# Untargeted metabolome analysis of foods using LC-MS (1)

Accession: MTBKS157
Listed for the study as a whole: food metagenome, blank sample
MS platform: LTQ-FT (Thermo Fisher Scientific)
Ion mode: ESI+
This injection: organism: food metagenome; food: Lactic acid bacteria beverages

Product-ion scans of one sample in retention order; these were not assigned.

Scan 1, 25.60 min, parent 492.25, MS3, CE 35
317.331/12.9
456.353/5.7
465.529/5.0
474.469/53.5
483.387/100.0
483.992/15.4

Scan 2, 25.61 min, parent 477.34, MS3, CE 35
330.453/2.2
435.340/13.9
450.515/48.9
459.332/16.8
468.299/100.0
469.027/17.1
470.607/8.7

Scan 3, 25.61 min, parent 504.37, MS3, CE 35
146.874/4.8
227.243/17.5
244.167/100.0
273.901/3.7

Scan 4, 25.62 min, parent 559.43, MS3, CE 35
281.249/41.3
299.393/8.3
361.679/5.0
403.240/7.6
416.919/5.5
443.499/18.9
444.468/28.2
460.495/42.2
498.124/10.8
541.297/100.0

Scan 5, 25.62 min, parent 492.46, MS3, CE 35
447.055/6.2
450.101/26.7
466.148/24.5
474.758/35.8
483.447/100.0

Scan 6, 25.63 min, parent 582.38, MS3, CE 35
390.238/44.4
411.382/78.4
465.150/34.8
483.347/59.4
492.463/53.3
533.740/60.8
550.150/65.0
555.588/100.0
564.336/40.4
573.114/62.7

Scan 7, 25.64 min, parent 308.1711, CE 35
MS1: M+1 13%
166.078/4.2
167.135/4.4
195.042/100.0
238.167/2.0
239.155/2.5
291.292/3.7

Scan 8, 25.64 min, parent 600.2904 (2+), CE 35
477.474/19.7
492.251/100.0
492.971/9.0
501.233/10.2
510.395/9.8
555.945/8.6
558.420/34.0
564.379/13.9
573.411/35.1
582.394/76.0

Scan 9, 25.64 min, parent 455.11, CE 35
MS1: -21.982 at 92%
275.072/24.5
293.181/100.0
311.004/2.2
327.888/3.9
329.160/50.1
339.322/3.0
418.505/2.5
427.432/2.6
428.381/3.6
435.888/15.5

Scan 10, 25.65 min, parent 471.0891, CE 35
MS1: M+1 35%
309.011/10.6
359.377/17.2
396.211/10.3
403.939/8.3
408.863/20.1
422.333/27.8
441.489/17.7
452.467/100.0
453.264/13.7
462.654/35.3

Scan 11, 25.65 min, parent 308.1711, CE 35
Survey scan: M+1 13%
166.160/4.3
167.190/6.5
195.085/100.0
196.080/48.5
238.266/2.1
239.168/4.0
291.259/4.7
292.221/2.2

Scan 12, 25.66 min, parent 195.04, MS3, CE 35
97.933/6.0
125.022/8.8
167.131/100.0

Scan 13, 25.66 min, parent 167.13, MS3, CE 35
69.862/7.5
98.000/100.0
109.907/3.5
122.104/5.4
150.084/8.1

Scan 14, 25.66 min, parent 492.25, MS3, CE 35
456.448/15.9
465.454/24.3
483.383/100.0

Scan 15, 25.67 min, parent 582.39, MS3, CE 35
492.334/100.0
510.238/51.6
573.275/59.0

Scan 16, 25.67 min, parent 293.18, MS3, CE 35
147.013/8.7
149.072/4.0
167.065/4.1
264.909/3.3
275.097/100.0
276.238/4.0

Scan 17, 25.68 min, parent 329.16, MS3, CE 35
184.982/43.5
199.139/36.6
311.335/100.0

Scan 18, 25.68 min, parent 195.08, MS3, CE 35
98.014/9.2
125.065/13.4
149.109/3.8
151.192/3.2
153.148/2.2
167.099/100.0

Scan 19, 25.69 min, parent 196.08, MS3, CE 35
70.143/2.0
99.207/3.3
124.976/7.4
148.558/2.2
167.040/42.8
168.025/100.0
178.228/2.8

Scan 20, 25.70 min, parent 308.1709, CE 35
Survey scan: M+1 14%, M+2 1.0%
166.138/4.3
167.071/11.3
167.990/2.7
195.095/92.7
196.067/100.0
239.236/2.3
264.025/4.8
291.186/9.9
292.331/4.9

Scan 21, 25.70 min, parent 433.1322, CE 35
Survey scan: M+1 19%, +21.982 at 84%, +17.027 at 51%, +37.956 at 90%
127.086/5.0
176.795/13.2
270.987/100.0
289.071/4.5
369.147/21.9
373.299/33.1
397.160/28.9
401.193/14.2
423.893/43.6

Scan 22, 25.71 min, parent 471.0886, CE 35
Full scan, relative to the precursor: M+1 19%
308.975/37.3
329.301/21.3
345.285/8.1
420.204/17.7
421.925/8.2
438.975/15.6
448.842/28.2
452.498/100.0
453.370/55.8
458.474/19.1

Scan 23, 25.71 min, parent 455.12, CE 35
275.102/13.4
293.211/100.0
311.351/3.3
329.138/44.7
330.229/6.1
427.244/11.5
428.286/3.1
433.449/3.8
436.746/5.9
445.213/4.4

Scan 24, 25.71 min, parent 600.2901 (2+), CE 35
477.556/22.1
483.459/22.2
492.715/70.0
558.364/37.5
559.167/24.5
564.699/18.6
573.332/100.0
574.014/25.3
581.989/10.9
582.668/53.6

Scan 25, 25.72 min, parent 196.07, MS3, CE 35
98.028/3.0
99.005/2.1
125.074/4.4
125.979/5.6
167.298/11.3
168.171/100.0

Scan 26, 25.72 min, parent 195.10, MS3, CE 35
69.925/2.2
97.968/13.4
124.997/7.7
140.409/3.4
152.937/4.7
167.102/100.0

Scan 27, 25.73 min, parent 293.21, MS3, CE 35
217.053/14.9
275.057/100.0

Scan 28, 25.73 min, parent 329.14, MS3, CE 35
185.159/37.9
209.814/28.1
236.025/17.4
237.476/26.8
265.949/34.5
311.282/100.0

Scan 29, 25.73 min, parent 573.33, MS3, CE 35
411.869/15.0
450.508/79.6
451.178/32.1
465.523/100.0
474.714/37.7
483.025/20.0
483.859/29.5
492.700/29.3
555.226/67.9
564.463/78.6

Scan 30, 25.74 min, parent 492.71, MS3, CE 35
356.245/2.6
450.332/12.4
465.667/22.7
474.385/8.2
483.465/100.0

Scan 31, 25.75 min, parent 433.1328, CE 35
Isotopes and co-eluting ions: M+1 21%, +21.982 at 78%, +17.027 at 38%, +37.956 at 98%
271.190/61.1
283.289/6.4
288.248/14.3
302.163/16.2
342.811/3.1
397.024/100.0
422.127/7.8

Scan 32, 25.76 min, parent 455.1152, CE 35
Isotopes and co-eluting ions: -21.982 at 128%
146.887/3.7
210.189/5.6
275.156/24.3
293.144/100.0
294.141/7.9
328.130/3.6
329.136/57.0
330.217/4.6
384.855/6.5
423.512/3.2

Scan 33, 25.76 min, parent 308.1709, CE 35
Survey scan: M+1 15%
166.206/3.3
167.109/5.8
168.155/4.4
195.082/100.0
196.074/66.9
238.992/4.2
280.116/2.0
281.224/2.3
291.260/10.9

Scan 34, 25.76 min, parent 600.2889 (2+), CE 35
477.371/18.3
483.692/7.3
492.367/17.5
493.088/15.8
519.624/7.4
555.663/6.7
558.450/56.4
564.707/7.5
573.501/100.0
582.616/49.5

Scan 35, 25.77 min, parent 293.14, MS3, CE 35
90.087/3.4
146.721/5.6
148.994/2.0
164.907/3.2
250.933/4.4
275.147/100.0

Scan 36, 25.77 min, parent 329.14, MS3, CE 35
148.911/8.7
184.983/100.0
299.187/35.5
311.086/94.3
312.702/62.7

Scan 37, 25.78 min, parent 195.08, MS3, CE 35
97.970/7.0
124.975/8.6
152.911/4.9
167.070/100.0

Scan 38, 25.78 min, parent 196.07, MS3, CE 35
97.921/5.4
99.176/7.4
124.936/5.2
126.240/2.8
167.035/6.7
168.129/100.0

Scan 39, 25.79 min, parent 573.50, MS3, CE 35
441.528/11.6
450.422/66.8
451.093/14.9
465.243/69.6
465.919/31.2
483.638/35.1
492.495/10.6
546.466/12.3
555.607/100.0
564.509/98.2

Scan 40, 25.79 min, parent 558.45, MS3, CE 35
435.506/89.0
441.597/16.1
450.616/96.4
459.313/46.4
468.890/31.1
477.401/16.0
540.369/100.0
541.266/14.6
549.527/77.1
550.295/20.2

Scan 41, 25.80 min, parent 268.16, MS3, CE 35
212.132/100.0
252.040/5.5

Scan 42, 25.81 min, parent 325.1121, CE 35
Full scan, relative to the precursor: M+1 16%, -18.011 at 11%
144.883/12.3
163.007/17.7
259.083/16.9
265.097/21.5
268.074/75.0
269.212/95.8
271.044/31.5
288.981/100.0
307.221/37.0
310.265/11.8

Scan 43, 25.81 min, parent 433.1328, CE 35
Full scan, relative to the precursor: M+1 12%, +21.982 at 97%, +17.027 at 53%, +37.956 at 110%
271.101/100.0
288.998/15.4
379.136/9.0
397.005/67.5
414.471/20.7
417.174/15.5
420.990/29.9
421.953/20.4
422.971/24.0
423.961/16.3

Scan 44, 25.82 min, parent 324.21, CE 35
268.172/100.0
306.109/2.1

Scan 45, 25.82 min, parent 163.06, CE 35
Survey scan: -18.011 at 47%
103.061/4.8
114.855/9.5
116.964/64.8
126.951/6.9
134.874/55.1
144.926/100.0

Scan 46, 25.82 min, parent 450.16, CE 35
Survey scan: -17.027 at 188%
241.044/26.6
349.210/28.5
359.724/15.0
369.419/23.2
425.715/27.8
431.359/31.6
432.091/27.6
432.963/39.5
437.714/100.0
438.469/59.5

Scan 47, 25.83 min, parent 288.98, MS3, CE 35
144.823/23.7
253.050/19.0
258.981/100.0
271.151/44.7

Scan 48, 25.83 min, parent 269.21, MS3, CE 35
212.167/44.4
213.098/100.0
241.149/2.4

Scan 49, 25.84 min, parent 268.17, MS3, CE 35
212.125/100.0
252.161/5.6

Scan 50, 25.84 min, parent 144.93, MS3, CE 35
85.036/65.2
98.855/47.0
108.884/15.6
116.886/74.9
127.068/100.0

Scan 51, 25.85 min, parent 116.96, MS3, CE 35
57.177/32.7
68.902/56.4
70.816/23.6
99.124/100.0

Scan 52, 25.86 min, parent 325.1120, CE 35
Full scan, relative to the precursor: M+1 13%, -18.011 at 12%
127.025/4.6
144.903/4.3
163.029/5.5
241.150/5.5
253.117/6.7
268.216/100.0
269.306/46.4
271.063/10.2
288.926/68.6
307.177/22.5

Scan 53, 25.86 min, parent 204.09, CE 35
95.856/16.6
113.907/56.9
125.961/57.0
126.898/10.4
137.949/26.1
143.955/64.3
144.880/12.6
155.958/22.3
167.986/100.0
186.059/63.8

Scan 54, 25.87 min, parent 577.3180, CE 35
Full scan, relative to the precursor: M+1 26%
341.804/8.6
371.194/14.0
424.254/41.0
442.193/94.8
444.112/23.2
460.342/100.0
541.288/22.7
558.539/18.0
559.496/32.0
567.406/11.6

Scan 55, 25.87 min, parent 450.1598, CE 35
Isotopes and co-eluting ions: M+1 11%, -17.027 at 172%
165.896/11.4
202.866/10.0
271.101/17.4
313.353/11.4
343.357/21.0
378.336/27.0
400.316/12.9
403.100/16.6
431.187/59.8
432.705/100.0

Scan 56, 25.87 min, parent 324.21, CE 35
212.231/2.9
268.221/100.0

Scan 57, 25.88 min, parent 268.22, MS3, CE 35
212.159/100.0
213.101/2.3
252.103/9.5

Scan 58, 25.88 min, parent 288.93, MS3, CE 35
127.009/77.7
214.894/100.0

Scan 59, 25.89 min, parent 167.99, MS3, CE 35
97.091/13.5
98.813/14.5
107.978/4.4
110.054/89.3
126.020/100.0
138.029/37.0
150.011/68.1

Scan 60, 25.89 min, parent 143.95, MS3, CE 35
88.091/7.5
125.983/100.0
